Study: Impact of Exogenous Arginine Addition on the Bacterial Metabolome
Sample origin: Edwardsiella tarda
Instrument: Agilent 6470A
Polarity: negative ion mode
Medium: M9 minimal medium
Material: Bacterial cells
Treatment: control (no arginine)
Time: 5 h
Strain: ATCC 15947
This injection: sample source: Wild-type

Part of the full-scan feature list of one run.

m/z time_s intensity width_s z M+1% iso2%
1394.8496 555 1.6e7 6 1 69 35
103.2855 555 1.2e7 6 - - -
929.5659 556 3.6e8 6 1 49 15
267.2326 556 1.7e8 7 1 19 2
116.0720 556 3.4e7 7 - - -
116.3228 556 7.7e6 6 - - -
464.2780 556 7.3e9 7 1 21 4
116.0694 556 7.9e7 7 - - -
116.3202 556 1.8e7 7 - - -
565.2051 556 1.5e7 8 - - -
538.3153 556 8.8e6 5 1 26 -
465.3297 556 8.0e6 7 - - -
196.0370 557 6.3e6 7 - - -
492.2716 557 1.2e7 8 1 24 -
464.3279 558 2.0e7 9 - - -
461.3027 558 1.8e7 6 - - -
943.5803 558 1.2e7 5 1 55 17
886.5226 558 6.9e7 11 - - -
522.2831 558 1.2e7 5 1 27 -
465.4631 558 7.7e6 3 - - -
520.3029 558 6.3e6 5 1 29 -
887.5257 559 3.3e7 11 1 28 7
105.3088 559 3.1e7 3 - - -
421.2361 560 3.1e9 10 1 21 4
843.4802 560 4.5e7 6 1 46 13
917.5649 560 2.5e7 3 1 49 15
583.3510 560 1.5e7 3 1 33 -
105.5596 560 7.0e6 10 - - -
478.2934 561 2.7e8 6 1 26 5
874.5224 561 4.0e7 5 1 44 15
105.3090 561 3.5e7 9 - - -
105.3111 561 1.4e7 8 - - -
900.5380 561 7.0e6 5 1 52 17
397.2409 562 2.6e7 4 1 24 4
100.9322 562 1.7e7 8 - - -
281.2478 562 1.4e7 5 1 20 -
423.8314 562 8.2e6 6 - - -
418.6642 562 8.0e6 6 - - -
552.2021 562 7.1e6 5 1 32 -
452.2779 562 1.3e9 5 1 27 4
421.2502 562 1.6e8 9 - - -
255.2322 562 2.9e7 4 1 18 -
905.5648 562 1.5e7 4 1 47 13
113.0694 562 1.5e7 4 - - -
113.0719 562 6.6e6 4 - - -
115.9194 563 6.2e7 24 - - -
520.2644 563 2.8e7 5 1 28 -
421.2098 563 2.2e7 7 - - -
132.9220 563 1.7e7 7 - - -
599.3463 564 7.7e6 5 1 31 -
492.2723 564 1.0e7 4 - - -
421.2984 564 6.0e6 7 2 33 -
536.2986 565 5.5e6 5 1 37 -
489.2229 566 7.2e7 9 1 24 -
557.2104 566 7.9e6 9 1 24 7
116.9194 566 7.0e6 15 - - -
450.2616 567 8.0e6 22 1 27 -
421.0864 567 6.4e6 2 - - -
100.9323 568 1.5e7 4 - - -
612.3304 568 6.7e6 4 1 36 10
174.9549 569 5.9e6 15 - - -
112.9844 571 5.0e7 17 - - -
594.3043 571 1.1e7 8 1 34 7
100.9323 572 1.5e7 6 - - -
152.9946 572 7.5e6 6 - - -
449.2300 573 1.2e7 8 1 27 4
478.2941 574 4.7e8 5 1 29 5
546.2809 574 2.3e7 5 1 29 5
281.2480 574 9.9e6 5 1 19 -
119.5735 574 5.7e6 5 - - -
108.8125 576 7.9e6 2 - - -
447.2505 577 4.7e7 4 1 26 5
409.2357 577 4.0e7 10 1 23 3
452.2775 577 3.6e7 5 1 24 4
563.2593 577 1.7e7 9 1 26 6
495.2729 578 1.1e9 4 1 29 6
483.2722 578 1.6e8 6 1 26 4
506.2874 578 5.3e7 4 1 24 3
339.1992 578 1.9e7 4 1 23 4
100.9322 578 1.7e7 7 - - -
435.0946 578 1.6e7 3 - - -
123.8181 578 1.3e7 4 - - -
560.2987 578 1.1e7 5 1 26 -
523.2671 578 8.2e6 5 1 29 -
495.4755 578 6.7e6 5 1 34 -
575.3086 578 6.4e6 5 1 24 -
492.2723 578 8.8e7 5 1 25 4
931.5331 578 2.1e7 4 1 49 18
509.2876 580 2.0e7 10 1 34 8
437.9812 580 2.8e7 3 - - -
432.5478 580 2.8e7 4 - - -
433.5419 580 6.1e6 3 - - -
436.2898 581 1.4e7 19 - - -
900.5378 581 7.3e6 9 1 47 -
435.2517 581 7.7e9 20 1 21 4
871.5122 581 2.8e8 9 1 47 13
108.8128 581 8.2e7 34 - - -
108.8152 581 3.5e7 18 - - -
857.4955 581 2.8e7 9 1 47 15
893.4937 581 2.6e7 13 1 52 -
109.0635 581 1.8e7 21 - - -
914.5543 581 1.1e7 3 1 44 15
109.0659 581 7.9e6 17 - - -
267.2330 581 7.2e8 19 1 21 2
535.1757 581 1.7e7 10 1 35 -
185.0209 581 1.0e7 21 - - -
436.0931 582 8.7e6 6 - - -
654.3626 582 6.3e6 6 1 32 -
115.9194 583 4.9e7 2 - - -
375.2738 583 1.3e7 4 1 24 -
435.2882 583 6.1e7 15 - - -
435.4303 583 1.9e7 5 - - -
435.2060 584 2.0e7 16 - - -
435.4198 584 4.6e7 5 - - -
437.9819 585 1.4e7 3 - - -
435.3170 585 8.6e6 5 - - -
503.2384 586 1.6e8 29 1 24 -
435.0827 586 4.5e7 8 - - -
435.0725 586 1.6e7 5 - - -
435.1959 586 1.6e7 10 1 21 -
435.3270 587 8.7e6 6 - - -
505.2431 587 7.7e6 17 1 17 -
971.7821 587 5.8e6 11 - - -
435.0954 589 2.0e7 2 - - -
435.4129 590 3.4e7 12 - - -
435.4305 591 1.8e7 3 - - -
581.5262 591 8.5e6 17 - - -
112.9842 591 3.5e7 2 1 4 -
435.3070 591 1.7e7 3 - - -
375.2745 592 9.2e7 4 1 21 3
132.9220 592 2.4e7 43 - - -
365.2456 593 1.3e7 5 1 21 29
131.9429 593 1.3e7 7 - - -
116.9194 593 1.1e7 45 - - -
435.0974 593 9.3e6 3 - - -
429.1937 593 6.5e6 4 1 28 -
435.0786 593 2.8e7 3 - - -
100.9322 593 2.7e7 8 - - -
397.2418 593 6.0e6 5 - - -
492.3104 594 8.6e8 5 1 30 5
295.2635 594 4.9e7 4 1 20 2
560.2964 594 2.5e7 5 1 28 7
123.0773 594 9.2e6 5 - - -
985.6273 594 6.9e6 4 1 63 -
928.5697 595 3.1e7 5 1 52 16
506.3236 596 9.2e6 4 1 29 -
435.4152 597 2.6e7 3 - - -
654.3625 597 1.1e7 5 1 28 10
112.9842 598 3.9e7 3 - - -
435.0967 598 8.6e6 3 - - -
423.2526 599 7.3e8 5 1 25 4
255.2324 599 7.4e7 5 1 18 2
112.9842 599 3.7e7 4 - - -
491.2380 599 2.8e7 4 1 27 5
105.8128 599 8.2e6 5 - - -
859.5117 600 2.5e7 5 1 48 13
480.3080 600 2.2e7 4 1 25 -
881.4929 600 5.6e6 5 1 42 -
435.3268 600 8.5e6 3 - - -
435.1755 601 7.4e6 3 - - -
435.0905 601 2.7e7 9 3 56 -
423.2682 601 7.1e6 2 - - -
435.4088 601 2.0e7 4 1 26 -
435.0829 602 3.4e7 6 1 20 -
871.5119 602 1.0e8 11 1 48 15
435.2883 602 3.6e7 6 - - -
893.4938 602 2.0e7 9 - - -
435.4244 603 3.2e7 12 1 20 -
436.2191 603 7.3e6 3 - - -
100.9322 604 2.0e7 11 - - -
432.5469 604 1.3e7 1 - - -
437.9820 604 1.2e7 1 - - -
435.1968 604 1.2e7 2 1 20 -
435.3169 604 9.4e6 4 - - -
435.1862 605 9.1e6 2 - - -
535.1757 605 8.4e6 12 1 34 -
928.5698 606 7.2e7 5 1 51 15
295.2634 606 2.3e7 5 1 23 3
492.3096 606 1.2e9 5 1 31 5
123.0773 606 1.4e7 5 - - -
492.5132 606 7.5e6 5 1 30 -
123.0801 606 6.0e6 4 - - -
985.6275 607 2.1e7 4 1 54 17
560.2963 608 3.3e7 6 1 28 5
950.5504 608 7.2e6 6 1 51 -
592.2333 608 5.7e6 4 1 38 -
100.9322 609 2.2e7 2 - - -
506.3238 609 1.7e7 4 1 30 6
437.9809 610 1.1e7 5 - - -
432.5476 610 1.1e7 5 - - -
480.3083 612 4.0e7 4 1 25 4
132.9221 613 2.1e7 13 - - -
435.0743 613 1.3e7 2 - - -
509.2876 613 1.2e7 17 - - -
639.2140 614 1.1e7 16 1 28 -
571.2258 614 2.4e7 25 1 28 -
435.0935 616 1.3e7 4 - - -
432.5537 617 7.6e6 3 - - -
437.9750 617 7.5e6 3 - - -
435.2376 618 4.4e7 6 - - -
435.4267 619 1.2e7 7 - - -
335.2198 619 1.8e7 5 1 19 2
435.0947 621 6.6e6 3 - - -
558.2829 621 5.8e6 15 - - -
355.1575 625 9.3e6 5 1 26 -
255.2330 625 1.0e8 4 1 18 2
323.2200 625 3.9e7 5 1 19 2
391.2076 625 6.4e6 4 1 23 -
533.4539 625 5.8e6 4 1 40 8
301.2379 626 6.0e6 4 1 19 -
144.9222 630 6.4e6 14 - - -
403.2251 630 5.7e6 22 1 25 -
463.2459 631 1.6e7 16 - - -
116.9195 631 9.3e6 5 - - -
423.2525 632 2.6e8 20 1 25 4
403.3064 633 5.2e7 4 1 24 4
491.2386 634 2.6e7 15 1 23 4
559.2260 634 6.4e6 13 1 25 6
281.2483 638 2.4e7 11 1 20 2
517.2541 641 1.7e7 16 1 25 5
115.9199 642 1.6e8 2 1 0 3
449.2683 642 1.5e8 16 1 26 4
130.9430 643 2.0e8 5 1 1 3
115.9195 643 1.8e8 2 1 0 3
403.3073 643 1.5e8 5 1 27 4
100.9325 643 5.1e7 8 - - -
132.9223 643 4.4e7 8 - - -
131.9431 643 2.4e7 8 1 8 -
110.9746 643 2.3e7 8 - - -
116.9196 643 2.3e7 8 1 6 9
393.2775 643 1.5e7 5 1 22 28
457.2256 643 1.1e7 5 1 30 7
128.9485 643 1.0e7 8 - - -
113.9250 643 8.5e6 8 - - -
101.9324 643 7.1e6 8 - - -
115.9196 645 1.7e8 2 - - -
489.2770 645 5.7e6 9 1 31 8
112.9848 651 9.0e7 2 - - -
512.2881 655 6.6e6 29 2 56 -
248.9604 657 3.6e7 57 1 5 2
316.9479 657 3.5e7 54 - - -
452.9222 657 1.8e7 52 1 9 -
520.9095 657 1.3e7 50 1 10 -
588.8975 657 9.7e6 46 - - -
384.9353 659 2.3e7 51 - - -
473.2828 664 5.2e7 11 1 31 5
449.2680 664 1.6e8 12 1 28 5
585.2420 664 8.1e6 11 1 30 7
517.2545 665 2.7e7 11 1 26 5
609.5575 669 6.0e6 13 1 41 9
112.9845 670 9.5e7 22 - - -
295.2640 671 1.5e7 5 1 21 2
363.2514 671 5.5e6 5 1 25 -
180.9722 673 2.0e7 61 1 4 -
112.9845 675 9.8e7 20 - - -
283.2645 677 5.1e7 5 1 21 2
351.2516 677 2.2e7 5 1 19 2
419.2388 677 8.2e6 5 1 22 -
487.2260 677 6.3e6 5 1 21 -
112.9865 677 5.9e6 10 - - -
523.3041 678 2.6e7 11 1 27 5
115.9199 680 8.0e7 2 - - -
514.8925 684 6.8e6 14 1 10 4
446.9053 685 9.7e6 17 1 9 3
378.9181 688 2.0e7 25 - - -
576.8633 688 6.1e6 22 - - -
310.9309 692 2.5e7 34 1 6 -
440.8884 692 1.9e7 28 - - -
508.8755 692 1.0e7 24 - - -
570.8464 697 8.0e6 25 1 11 -
288.9361 697 7.2e6 29 1 15 17
502.8589 698 8.5e6 27 1 10 -
174.9590 699 9.2e6 24 - - -
320.8858 708 1.6e7 13 1 6 -
146.9374 708 8.8e6 11 - - -
388.8735 708 6.0e6 14 - - -
258.9155 708 6.0e6 13 - - -
523.3042 710 3.9e7 8 1 28 5
593.2407 714 9.6e6 7 1 30 7
531.2700 715 1.8e7 7 1 27 5
463.2838 716 2.3e8 7 1 28 5
295.2639 716 2.4e7 7 - - -
